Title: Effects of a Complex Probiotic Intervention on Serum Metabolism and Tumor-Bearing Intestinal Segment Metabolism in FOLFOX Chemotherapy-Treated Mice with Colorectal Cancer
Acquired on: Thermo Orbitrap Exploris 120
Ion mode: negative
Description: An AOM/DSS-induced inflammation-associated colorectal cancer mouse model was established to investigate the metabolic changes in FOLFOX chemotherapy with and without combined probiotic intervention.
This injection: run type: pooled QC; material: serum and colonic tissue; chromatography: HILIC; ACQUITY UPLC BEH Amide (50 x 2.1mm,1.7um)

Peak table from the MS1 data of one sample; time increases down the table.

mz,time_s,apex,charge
492.989,228,4.3e4,-
427.017,228,4.2e4,-
254.014,228,3.8e4,-
661.039,228,2.5e4,-
579.038,228,2.4e4,-
214.048,229,6.9e5,1
425.122,229,5.4e4,1
299.025,229,4.3e4,-
296.051,229,3.9e4,-
174.040,230,6.7e5,-
330.031,230,3.7e4,-
574.992,230,2.6e4,-
174.088,230,3.4e5,-
404.103,230,1.6e5,1
131.082,230,1.1e5,-
256.090,230,5.6e4,-
401.129,230,4.5e4,-
342.138,230,3.6e4,-
469.029,230,2.6e4,-
278.072,231,2.6e4,-
147.029,232,9.2e4,-
237.083,232,6.9e4,-
146.045,233,7.6e5,1
152.059,233,6.5e5,-
231.023,233,1.4e5,-
416.177,233,1.3e5,-
259.065,233,1.3e5,1
237.036,233,1.2e5,-
173.056,233,4.9e4,-
675.314,233,4.2e4,-
168.027,233,4.0e4,-
256.044,233,4.0e4,-
365.057,233,3.8e4,-
332.033,233,3.4e4,-
359.043,233,3.1e4,-
343.076,233,2.9e4,-
338.047,233,2.8e4,-
314.096,233,2.8e4,-
146.973,233,2.7e4,-
175.091,233,2.4e4,-
321.094,233,2.4e4,-
250.030,234,4.7e4,-
307.113,234,4.4e4,-
288.119,234,3.8e4,-
414.035,234,2.3e4,-
503.209,236,3.1e4,-
300.084,237,2.9e5,-
226.048,237,2.5e5,-
101.024,237,1.7e5,-
278.000,237,1.2e5,-
147.962,237,3.2e4,-
232.978,238,3.2e4,-
217.082,238,3.1e4,-
239.114,240,2.8e5,1
324.092,240,7.1e4,-
321.117,240,4.3e4,-
386.032,241,8.7e4,-
508.963,241,3.1e4,1
344.957,242,3.8e4,-
167.931,242,3.5e4,-
162.939,243,3.8e4,-
381.008,243,2.4e4,-
247.093,243,2.3e4,-
225.098,244,1.6e5,-
426.960,244,3.5e4,-
590.966,244,2.4e4,-
203.066,246,3.1e4,-
89.024,247,1.5e6,1
96.958,247,6.8e5,-
256.960,247,6.1e4,-
162.893,247,2.9e4,-
196.930,248,1.6e6,-
195.926,248,1.5e6,-
336.857,248,1.2e6,-
176.916,248,1.1e6,-
254.893,248,8.8e5,-
97.959,248,6.6e5,-
98.964,248,6.0e5,-
96.964,248,5.7e5,-
314.875,248,5.2e5,-
96.955,248,5.2e5,-
280.235,248,4.0e5,-
292.893,248,3.2e5,-
232.882,248,2.8e5,-
118.941,248,2.6e5,-
79.957,248,2.5e5,-
218.904,248,2.3e5,-
116.071,248,2.0e5,-
198.917,248,1.8e5,-
130.087,248,1.6e5,-
338.852,248,1.5e5,-
124.040,248,1.3e5,-
112.051,248,1.3e5,-
96.968,248,1.1e5,-
97.964,248,1.1e5,-
94.980,248,1.1e5,-
277.216,248,9.6e4,-
112.985,248,8.2e4,-
294.886,248,7.1e4,-
156.926,248,6.8e4,-
